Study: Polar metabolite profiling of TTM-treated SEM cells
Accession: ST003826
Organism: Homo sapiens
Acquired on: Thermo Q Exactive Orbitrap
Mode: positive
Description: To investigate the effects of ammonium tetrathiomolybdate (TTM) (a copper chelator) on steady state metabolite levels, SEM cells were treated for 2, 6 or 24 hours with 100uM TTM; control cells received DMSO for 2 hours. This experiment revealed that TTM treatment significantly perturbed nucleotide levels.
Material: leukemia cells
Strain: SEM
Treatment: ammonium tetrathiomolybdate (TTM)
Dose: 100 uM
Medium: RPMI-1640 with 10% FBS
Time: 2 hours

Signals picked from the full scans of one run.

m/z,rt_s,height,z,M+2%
240.107,201,2.6e5,-,-
213.059,201,2.2e5,-,-
836.615,201,2.2e5,-,-
305.142,201,2.1e5,-,-
150.065,201,2.0e5,-,-
778.574,201,1.8e5,-,-
194.045,201,1.5e5,-,-
731.579,201,1.4e5,-,-
152.071,202,7.3e5,-,-
285.108,202,6.8e5,-,-
832.586,202,2.8e5,-,-
132.102,202,2.7e5,-,-
154.074,202,2.3e5,-,-
112.095,202,2.2e5,-,-
142.621,202,2.2e5,-,-
253.119,202,2.1e5,-,-
336.311,202,2.0e5,-,-
300.108,202,1.8e5,-,-
719.579,202,1.8e5,-,-
249.087,202,1.8e5,-,-
116.144,202,1.6e5,-,-
84.509,202,1.6e5,-,-
523.957,203,8.5e5,1,-
354.076,203,4.1e5,-,-
548.012,203,2.5e5,-,-
260.113,203,2.3e5,-,-
796.623,203,2.2e5,-,-
118.123,203,2.1e5,-,-
175.054,203,2.0e5,-,-
251.165,203,1.8e5,-,-
763.598,203,1.7e5,-,-
84.508,203,1.5e5,-,-
109.040,203,1.4e5,-,-
284.113,203,1.4e5,-,-
91.054,204,2.2e5,-,-
422.979,204,2.1e5,-,-
180.077,204,2.1e5,-,-
254.103,204,1.9e5,-,-
97.102,204,1.7e5,-,-
283.176,204,1.3e5,-,-
459.995,205,3.9e5,-,-
265.082,205,2.3e5,-,-
194.093,205,2.1e5,-,-
142.087,205,1.9e5,-,-
136.087,205,1.5e5,-,-
267.098,206,3.9e5,-,-
242.103,206,3.8e5,-,-
270.098,206,3.7e5,-,-
462.363,206,3.4e5,-,-
346.071,206,3.0e5,-,-
469.908,206,2.5e5,-,-
218.103,206,2.4e5,-,-
224.056,206,2.1e5,-,-
816.646,206,1.8e5,-,-
237.049,206,1.6e5,-,-
301.103,206,1.6e5,-,-
700.573,206,1.5e5,-,-
97.101,206,1.5e5,-,-
128.090,207,7.5e5,-,-
122.072,207,7.2e5,-,-
150.055,207,5.6e5,-,-
147.056,207,3.2e5,-,-
242.114,207,3.2e5,-,-
270.316,207,2.7e5,-,-
157.170,207,2.5e5,-,-
116.071,207,2.1e5,-,-
247.167,207,1.8e5,-,-
240.143,207,1.8e5,-,-
394.354,207,1.4e5,-,-
846.907,209,8.5e5,1,32
214.072,209,8.3e5,-,-
382.071,209,8.1e5,1,-
273.120,209,5.1e5,-,-
234.134,209,4.6e5,-,-
255.098,209,4.3e5,-,-
211.108,209,3.6e5,-,-
513.087,209,2.6e5,-,-
114.055,209,2.4e5,-,-
123.081,209,2.2e5,-,-
122.060,209,2.2e5,-,-
229.091,209,2.1e5,-,-
730.540,209,1.9e5,-,-
229.200,209,1.9e5,-,-
408.369,209,1.7e5,-,-
358.369,209,1.5e5,-,-
200.103,209,1.5e5,-,-
359.204,209,1.4e5,-,-
140.035,209,1.4e5,-,-
815.697,209,1.4e5,-,-
87.399,209,1.4e5,-,-
428.952,210,4.5e5,-,-
215.067,210,3.3e5,-,-
264.079,210,2.2e5,-,-
109.101,210,2.1e5,-,-
383.219,210,1.9e5,-,-
400.244,210,1.6e5,-,-
139.039,210,1.6e5,-,-
449.970,211,8.1e5,1,-
229.119,211,3.5e5,-,-
170.093,211,3.2e5,-,-
388.255,211,1.9e5,-,-
141.103,211,1.9e5,-,-
176.071,211,1.8e5,-,-
352.061,211,1.7e5,-,-
279.098,211,1.7e5,-,-
284.077,211,1.6e5,-,-
253.082,211,1.4e5,-,-
197.056,212,8.0e5,-,-
155.045,212,6.8e5,-,-
160.043,212,4.2e5,-,-
169.069,212,3.0e5,-,-
111.494,212,2.6e5,-,-
159.158,212,2.4e5,-,-
224.092,212,2.1e5,-,-
176.082,212,2.1e5,-,-
313.176,212,1.7e5,-,-
278.248,212,1.6e5,-,-
374.109,212,1.4e5,-,-
272.186,212,1.3e5,-,-
189.087,213,3.2e5,-,-
172.074,213,2.5e5,-,-
355.064,213,2.3e5,-,-
262.202,213,2.1e5,-,-
680.481,213,1.6e5,-,-
207.077,213,1.5e5,-,-
97.076,214,2.3e5,-,-
254.066,214,2.2e5,-,-
283.093,214,2.1e5,-,-
327.119,214,1.3e5,-,-
150.113,216,2.8e5,-,-
449.982,216,2.7e5,-,-
187.100,216,2.2e5,-,-
291.253,216,1.8e5,-,-
217.082,217,4.2e5,-,-
268.105,217,3.9e5,-,-
842.954,217,3.1e5,1,-
380.338,217,2.0e5,-,-
403.306,217,1.6e5,-,-
265.082,217,1.3e5,-,-
226.159,217,1.3e5,-,-
158.166,217,1.1e5,-,-
459.069,218,3.4e5,-,-
245.066,218,2.5e5,-,-
247.083,218,2.1e5,-,-
663.455,218,1.7e5,-,-
187.080,218,1.6e5,-,-
424.364,218,1.6e5,-,-
344.229,218,1.4e5,-,-
724.528,218,1.2e5,-,-
240.143,218,1.2e5,-,-
222.077,218,1.1e5,-,-
230.066,219,2.5e5,-,-
300.202,219,2.4e5,-,-
420.958,219,2.0e5,-,-
384.296,219,1.3e5,-,-
218.075,219,1.3e5,-,-
285.054,219,1.3e5,-,-
512.416,219,1.2e5,-,-
247.167,221,1.0e5,-,-
131.118,224,1.2e5,-,-
180.087,225,1.3e5,-,-
185.065,225,1.2e5,-,-
570.459,225,1.2e5,-,-
193.163,225,1.1e5,-,-
556.444,226,1.1e5,-,-
240.153,226,1.0e5,-,-
769.559,226,9.5e4,-,-
156.139,227,1.5e5,-,-
157.134,227,1.3e5,-,-
448.364,228,1.7e5,-,-
841.952,229,7.1e5,-,-
313.144,229,2.2e5,-,-
129.103,229,9.7e4,-,-
193.061,229,9.4e4,-,-
74.060,230,2.6e5,-,-
153.103,230,1.5e5,-,-
156.077,230,1.4e5,-,-
240.143,230,1.1e5,-,-
199.181,230,9.7e4,-,-
337.103,230,9.5e4,-,-
130.087,230,9.4e4,-,-
185.086,232,3.6e5,-,-
258.080,232,2.2e5,-,-
168.114,232,1.7e5,-,-
226.083,232,1.2e5,-,-
139.059,233,2.7e5,-,-
217.119,233,1.3e5,-,-
281.140,233,1.1e5,-,-
806.571,233,1.0e5,-,-
830.907,233,1.0e5,-,-
173.045,233,1.0e5,-,-
413.970,234,1.9e5,-,-
184.097,234,1.4e5,-,-
155.107,234,1.4e5,-,-
311.124,234,1.2e5,-,-
172.061,234,1.1e5,-,-
90.092,234,1.0e5,-,-
124.076,234,1.0e5,-,-
314.087,235,3.3e5,-,-
210.092,235,1.4e5,-,-
253.082,235,1.3e5,-,-
336.311,235,1.2e5,-,-
181.061,235,1.2e5,-,-
750.543,235,1.1e5,-,-
185.045,236,1.7e5,-,-
216.101,237,8.8e4,-,-
134.118,238,2.6e5,-,-
228.098,238,2.5e5,-,-
196.127,238,1.2e5,-,-
809.589,238,9.7e4,-,-
143.070,240,2.3e5,-,-
663.455,240,1.6e5,-,-
766.538,240,1.3e5,-,-
785.590,240,1.3e5,-,-
724.529,240,1.1e5,-,-
154.045,240,1.1e5,-,-
163.080,240,1.0e5,-,-
718.540,240,9.5e4,-,-
814.689,240,8.7e4,-,-
241.100,241,1.9e5,-,-
116.144,241,1.8e5,-,-
526.433,241,1.7e5,-,-
123.081,241,1.4e5,-,-
80.050,241,1.3e5,-,-
413.023,241,1.1e5,-,-
318.119,241,1.1e5,-,-
156.063,241,9.8e4,-,-
220.082,242,4.1e5,-,-
294.114,242,2.3e5,-,-
148.087,242,1.6e5,-,-
570.459,242,1.6e5,-,-
754.574,242,1.6e5,-,-
128.071,242,1.5e5,-,-
238.092,242,1.5e5,-,-
166.098,242,1.3e5,-,-
198.096,242,1.3e5,-,-
769.559,242,9.1e4,-,-
137.108,242,9.0e4,-,-
221.060,243,2.2e5,-,-
299.124,243,1.3e5,-,-
228.123,243,1.0e5,-,-
290.088,243,9.6e4,-,-
272.186,243,9.6e4,-,-
357.130,244,3.1e5,-,-
254.103,244,1.4e5,-,-
157.134,244,1.3e5,-,-
110.060,244,1.0e5,-,-
200.092,245,6.9e5,-,-
136.062,245,2.4e5,-,-
143.095,245,1.5e5,-,-
282.098,245,1.4e5,-,-
315.120,245,9.9e4,-,-
143.077,247,6.7e5,-,-
144.175,247,2.0e5,-,-
259.093,247,9.8e4,-,-
111.056,248,8.5e5,-,-
295.110,248,7.9e5,1,-
176.092,248,5.2e5,-,-
154.070,248,2.0e5,-,-
259.045,248,2.0e5,-,-
210.134,248,1.7e5,-,-
399.084,248,1.5e5,-,-
240.098,248,1.1e5,-,-
154.087,248,1.1e5,-,-
310.129,249,2.0e5,-,-
871.945,249,1.6e5,-,-
834.600,249,1.3e5,-,-
226.160,250,1.4e5,-,-
403.306,250,1.1e5,-,-
124.076,250,9.4e4,-,-
296.077,251,9.8e4,-,-
158.191,252,3.7e5,-,-
791.564,252,1.1e5,-,-
284.077,252,9.8e4,-,-
328.140,253,3.7e5,-,-
730.575,253,1.3e5,-,-
264.079,253,9.6e4,-,-
221.122,255,4.9e5,-,-
164.082,255,1.9e5,-,-
82.053,255,1.6e5,-,-
109.101,255,1.2e5,-,-
201.059,255,1.2e5,-,-
468.390,255,1.1e5,-,-
272.125,255,1.0e5,-,-
122.060,256,4.1e5,-,-
442.038,256,4.0e5,1,-
191.082,256,3.3e5,-,-
155.107,256,1.1e5,-,-
747.610,256,9.1e4,-,-
414.030,257,4.6e5,-,-
115.087,257,2.0e5,-,-
200.104,257,9.7e4,-,-
160.043,257,8.8e4,-,-
89.997,258,7.1e5,-,-
202.108,258,2.6e5,-,-
413.962,258,2.1e5,-,-
272.113,258,1.7e5,-,-
772.622,258,1.3e5,-,-
199.181,258,1.1e5,-,-
84.064,258,1.1e5,-,-
74.060,258,1.0e5,-,-
113.073,258,1.0e5,-,-
140.035,259,1.1e5,-,-
100.076,259,9.6e4,-,-
452.396,259,8.6e4,-,-
193.061,261,8.8e4,-,-
201.077,263,1.5e5,-,-
134.082,263,1.1e5,-,-
81.017,263,1.0e5,-,-
734.567,263,1.0e5,-,-
221.056,264,2.3e5,-,-
229.090,264,1.3e5,-,-
413.953,264,1.2e5,-,-
810.057,264,1.1e5,-,-
135.056,265,2.0e5,-,-
246.117,265,1.7e5,-,-
229.155,265,1.4e5,-,-
110.060,265,1.3e5,-,-
74.097,266,7.5e5,-,-
182.045,266,3.3e5,-,-
117.066,266,1.3e5,-,-
295.093,266,9.8e4,-,-
158.082,267,3.3e5,-,-
201.078,267,2.3e5,-,-
380.338,267,1.1e5,-,-
159.077,267,9.3e4,-,-
814.976,268,1.8e5,-,-
200.056,270,8.3e5,-,-
186.088,270,7.3e5,-,-
202.085,270,2.3e5,-,-
413.946,270,1.1e5,-,-
148.061,270,9.9e4,-,-
224.056,271,5.8e5,-,-
108.045,271,1.9e5,-,-
84.045,271,9.1e4,-,-
246.170,271,8.8e4,-,-
243.062,272,1.2e5,-,-
116.107,272,9.4e4,-,-
221.093,273,7.8e5,-,-
152.108,273,1.4e5,-,-
109.101,273,1.0e5,-,-
394.354,273,9.8e4,-,-
229.200,273,8.9e4,-,-
233.092,274,2.9e5,-,-
103.054,274,2.4e5,-,-
188.112,274,1.2e5,-,-
128.102,275,7.2e5,-,-
118.065,275,2.6e5,-,-
199.117,275,1.2e5,-,-
131.049,275,8.7e4,-,-
111.081,278,5.1e5,-,-
270.117,278,3.2e5,-,-
90.109,278,2.2e5,-,-
459.069,278,1.2e5,-,-
379.973,279,3.1e5,-,-
526.433,279,1.2e5,-,-
185.083,280,1.8e5,-,-
206.045,280,1.4e5,-,-
300.202,280,1.0e5,-,-
190.098,281,1.1e5,-,-
291.253,281,9.1e4,-,-
82.053,283,1.2e5,-,-
368.426,283,9.8e4,-,-
89.997,286,7.1e5,-,-
89.996,286,5.7e5,-,-
201.097,286,2.7e5,-,-
201.095,286,2.0e5,-,-
680.481,286,1.1e5,-,-
168.158,286,1.0e5,-,-
351.011,286,9.5e4,-,-
251.047,286,9.1e4,-,-
152.082,287,2.8e5,-,-
396.981,287,2.5e5,-,-
185.100,287,2.1e5,-,-
90.218,287,9.8e4,-,-
184.080,288,4.8e5,-,-
417.998,288,2.6e5,-,-
201.080,288,2.1e5,-,-
103.501,288,2.0e5,-,-
90.107,288,1.6e5,-,-
413.970,289,4.0e5,-,-
245.096,289,1.0e5,-,-
403.006,290,2.6e5,-,-
380.966,290,2.6e5,-,-
309.127,290,1.6e5,-,-
154.050,291,8.9e5,-,-
302.088,291,8.1e5,1,-
207.077,291,3.8e5,-,-
315.119,291,2.4e5,-,-
198.088,291,2.2e5,-,-
194.093,291,1.4e5,-,-
203.091,293,3.1e5,-,-
166.050,293,3.1e5,-,-
313.104,293,2.9e5,-,-
199.984,293,2.3e5,-,-
201.078,293,2.2e5,-,-
335.007,293,1.9e5,-,-
226.132,293,1.8e5,-,-
282.098,293,1.6e5,-,-
198.077,294,9.9e5,-,-
